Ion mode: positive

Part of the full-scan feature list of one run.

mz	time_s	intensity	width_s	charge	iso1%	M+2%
112.019	549	6.7e1	8	-	-	-
491.113	549	5.4e1	15	-	-	-
404.217	550	1.2e2	16	-	-	-
105.073	550	8.5e1	16	-	-	-
418.234	551	1.8e2	16	-	-	-
145.962	553	5.3e1	8	-	-	-
138.984	555	6.2e1	205	-	-	-
141.963	556	4.6e1	77	-	-	-
101.510	564	5.1e1	394	-	-	-
140.998	564	5.0e1	23	-	-	-
111.021	565	8.2e1	6	-	-	-
133.979	572	4.4e1	92	-	-	-
184.993	574	5.6e1	18	-	-	-
145.959	582	5.6e1	9	-	-	-
184.996	589	5.5e1	11	-	-	-
137.969	589	4.1e1	65	-	-	-
187.932	590	3.6e1	10	-	-	-
186.975	592	4.5e1	14	-	-	-
184.991	596	5.8e1	22	-	-	-
140.958	602	4.0e1	23	-	-	-
145.960	603	6.1e1	40	-	-	-
346.305	608	5.2e1	14	-	-	-
253.225	610	9.2e1	16	-	-	-
191.186	610	7.5e1	20	1	20	-
145.957	621	5.6e1	9	-	-	-
532.358	624	4.4e1	16	-	-	-
532.353	625	4.0e1	7	-	-	-
112.022	625	3.6e1	6	-	-	-
140.998	627	4.9e1	26	-	-	-
184.994	633	5.5e1	28	-	-	-
101.969	642	4.2e1	103	-	-	-
141.964	644	3.8e1	23	-	-	-
112.019	648	4.6e1	9	-	-	-
145.960	651	5.4e1	84	-	-	-
184.991	659	5.7e1	52	-	-	-
140.998	659	4.5e1	30	-	-	-
186.984	666	3.7e1	8	-	-	-
133.979	669	4.0e1	62	-	-	-
184.992	674	5.9e1	26	-	-	-
141.962	675	4.5e1	24	-	-	-
158.968	677	3.7e1	41	-	-	-
140.998	678	6.3e1	10	-	-	-
101.012	681	4.7e1	124	-	-	-
133.978	685	3.8e1	8	-	-	-
100.511	693	2.5e2	573	-	-	-
140.999	693	4.6e1	23	-	-	-
111.021	700	1.7e2	17	-	-	-
184.992	705	6.2e1	28	-	-	-
141.000	718	5.6e1	18	-	-	-
133.979	718	3.6e1	44	-	-	-
111.021	725	1.3e2	10	-	-	-
112.020	725	6.1e1	6	-	-	-
145.960	725	4.8e1	17	-	-	-
113.969	731	3.6e1	29	-	-	-
117.964	739	7.4e1	192	1	7	-
371.112	749	2.2e2	6	-	-	-
372.112	749	1.0e2	6	-	-	-
297.092	749	7.9e1	8	-	-	-
355.079	750	3.9e1	7	-	-	-
149.029	751	5.6e1	6	-	-	-
279.169	751	4.1e1	5	-	-	-
140.993	754	6.0e1	12	-	-	-
335.267	758	7.2e1	13	1	27	-
447.261	758	4.5e1	11	-	-	-
111.021	761	1.8e2	4	-	-	-
112.020	761	6.3e1	4	-	-	-
141.000	769	5.2e1	18	-	-	-
145.960	773	5.0e1	133	-	-	-
139.993	778	3.6e1	50	-	-	-
184.992	786	6.2e1	106	1	9	-
184.990	791	5.2e1	17	-	-	-
141.000	794	4.5e1	19	-	-	-
182.969	805	4.4e1	34	-	-	-
140.996	806	5.1e1	5	-	-	-
101.969	806	4.5e1	91	-	-	-
112.020	811	5.6e1	12	-	-	-
618.433	815	4.3e1	6	-	-	-
243.891	817	3.9e1	23	-	-	-
133.979	817	3.7e1	13	-	-	-
790.616	820	3.8e1	20	1	53	-
472.376	822	4.4e1	6	1	43	-
442.370	822	4.4e1	6	-	-	-
398.337	823	1.7e2	7	1	37	-
412.353	823	1.1e2	6	1	24	-
297.213	823	5.6e1	7	-	-	-
428.350	823	5.1e1	6	-	-	-
212.107	823	4.3e1	4	-	-	-
469.222	823	4.2e1	5	-	-	-
384.322	824	2.3e2	9	-	-	-
389.278	824	8.0e1	6	1	19	-
702.555	825	7.6e1	21	-	-	-
117.963	825	3.8e1	6	-	-	-
746.585	827	6.6e1	13	1	52	-
526.453	838	4.8e1	8	1	40	-
182.968	839	4.2e1	32	-	-	-
463.145	841	7.5e1	5	-	-	-
297.092	841	4.1e1	7	-	-	-
495.190	841	3.8e1	7	-	-	-
445.129	842	1.5e2	6	1	44	-
494.190	842	6.7e1	6	-	-	-
